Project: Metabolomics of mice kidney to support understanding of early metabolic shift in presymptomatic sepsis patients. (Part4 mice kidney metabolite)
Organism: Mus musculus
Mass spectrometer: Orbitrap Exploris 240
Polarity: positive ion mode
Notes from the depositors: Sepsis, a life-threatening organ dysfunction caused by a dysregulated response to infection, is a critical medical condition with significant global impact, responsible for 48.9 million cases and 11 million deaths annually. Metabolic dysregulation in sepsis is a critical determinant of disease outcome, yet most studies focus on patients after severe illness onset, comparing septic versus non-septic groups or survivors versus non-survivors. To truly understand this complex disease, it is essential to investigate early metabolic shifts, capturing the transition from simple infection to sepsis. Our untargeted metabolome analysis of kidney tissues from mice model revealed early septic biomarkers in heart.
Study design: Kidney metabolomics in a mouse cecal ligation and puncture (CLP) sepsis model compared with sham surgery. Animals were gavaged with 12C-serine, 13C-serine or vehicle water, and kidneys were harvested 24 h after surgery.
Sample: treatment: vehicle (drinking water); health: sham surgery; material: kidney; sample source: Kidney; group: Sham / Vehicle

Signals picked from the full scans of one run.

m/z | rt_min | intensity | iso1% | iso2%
350.181 | 7.44 | 2.0e6 | - | -
724.684 | 7.44 | 1.8e6 | - | -
847.945 | 7.44 | 1.5e6 | - | -
875.830 | 7.44 | 1.4e6 | - | -
753.950 | 7.44 | 1.2e6 | - | -
812.457 | 7.44 | 1.2e6 | - | -
905.354 | 7.44 | 1.1e6 | - | -
702.566 | 7.44 | 1.1e6 | - | -
784.285 | 7.44 | 1.0e6 | - | -
934.309 | 7.44 | 9.6e5 | - | -
768.207 | 7.44 | 9.2e5 | - | -
753.839 | 7.44 | 8.2e5 | - | -
780.853 | 7.44 | 7.9e5 | - | -
874.956 | 7.45 | 2.8e6 | 50 | -
700.166 | 7.45 | 2.4e6 | - | -
700.768 | 7.45 | 2.2e6 | - | -
733.003 | 7.45 | 2.1e6 | - | -
820.436 | 7.45 | 1.7e6 | - | -
636.788 | 7.45 | 1.7e6 | - | -
636.880 | 7.45 | 1.6e6 | - | -
777.741 | 7.45 | 1.4e6 | - | -
705.991 | 7.45 | 1.4e6 | - | -
705.790 | 7.45 | 1.2e6 | - | -
828.422 | 7.45 | 8.1e5 | - | -
372.286 | 7.45 | 7.8e5 | - | -
877.953 | 7.45 | 6.3e5 | - | -
887.970 | 7.46 | 1.4e6 | - | -
805.315 | 7.46 | 1.0e6 | - | -
732.601 | 7.46 | 1.0e6 | - | -
97.076 | 7.46 | 6.4e5 | - | -
748.021 | 7.47 | 2.6e6 | - | -
309.227 | 7.47 | 2.4e6 | - | -
761.119 | 7.47 | 2.3e6 | - | -
803.648 | 7.49 | 2.6e6 | - | -
797.043 | 7.49 | 2.5e6 | - | -
768.437 | 7.49 | 2.1e6 | - | -
779.629 | 7.50 | 2.8e6 | - | -
786.015 | 7.50 | 2.6e6 | - | -
71.467 | 7.50 | 2.4e6 | - | -
968.537 | 7.50 | 2.2e6 | - | -
803.448 | 7.50 | 2.2e6 | - | -
85.669 | 7.50 | 1.3e6 | - | -
85.647 | 7.50 | 1.2e6 | - | -
85.692 | 7.50 | 9.8e5 | - | -
563.109 | 7.51 | 2.4e6 | - | -
203.086 | 7.51 | 2.2e6 | - | -
797.982 | 7.51 | 1.8e6 | - | -
906.132 | 7.52 | 2.8e6 | 129 | -
777.260 | 7.52 | 2.2e6 | - | -
930.811 | 7.53 | 1.7e6 | - | -
798.128 | 7.53 | 1.3e6 | - | -
784.241 | 7.54 | 2.8e6 | - | -
155.107 | 7.54 | 6.9e5 | - | -
783.440 | 7.55 | 2.1e6 | 56 | -
653.367 | 7.55 | 1.2e6 | - | -
780.636 | 7.55 | 7.0e5 | - | -
212.165 | 7.56 | 1.3e6 | - | -
158.027 | 7.57 | 1.2e6 | - | -
214.180 | 7.58 | 2.2e6 | - | -
823.454 | 7.58 | 1.0e6 | - | -
686.212 | 7.58 | 8.0e5 | - | -
80.049 | 7.58 | 3.5e5 | - | -
619.688 | 7.60 | 2.7e6 | - | -
743.425 | 7.60 | 2.7e6 | - | -
743.625 | 7.60 | 2.6e6 | - | -
619.855 | 7.60 | 2.3e6 | - | -
287.149 | 7.60 | 2.3e6 | - | -
743.825 | 7.60 | 2.1e6 | - | -
823.252 | 7.60 | 1.4e6 | - | -
620.022 | 7.60 | 1.4e6 | - | -
743.225 | 7.60 | 1.2e6 | - | -
159.065 | 7.60 | 6.9e5 | - | -
686.045 | 7.60 | 6.4e5 | - | -
798.957 | 7.61 | 2.5e6 | - | -
799.048 | 7.61 | 2.4e6 | - | -
878.651 | 7.61 | 2.4e6 | - | -
878.751 | 7.61 | 2.3e6 | - | -
798.775 | 7.61 | 2.2e6 | - | -
878.852 | 7.61 | 2.2e6 | - | -
798.867 | 7.61 | 1.9e6 | - | -
878.552 | 7.61 | 1.8e6 | 61 | -
799.140 | 7.61 | 1.6e6 | - | -
798.684 | 7.61 | 1.3e6 | - | -
732.461 | 7.61 | 9.0e5 | - | -
207.138 | 7.61 | 8.6e5 | - | -
799.321 | 7.61 | 7.0e5 | - | -
203.128 | 7.62 | 1.3e6 | - | -
185.117 | 7.62 | 3.5e5 | - | -
181.122 | 7.63 | 9.9e5 | - | -
803.965 | 7.64 | 7.8e5 | - | -
381.254 | 7.65 | 1.2e6 | - | -
687.543 | 7.65 | 7.5e5 | - | -
163.977 | 7.65 | 3.4e5 | - | -
87.044 | 7.66 | 2.4e6 | - | -
586.040 | 7.66 | 1.3e6 | - | -
687.209 | 7.66 | 1.3e6 | - | -
824.249 | 7.66 | 1.3e6 | - | -
586.183 | 7.66 | 1.3e6 | - | -
205.143 | 7.66 | 1.3e6 | - | -
687.042 | 7.66 | 1.2e6 | 128 | -
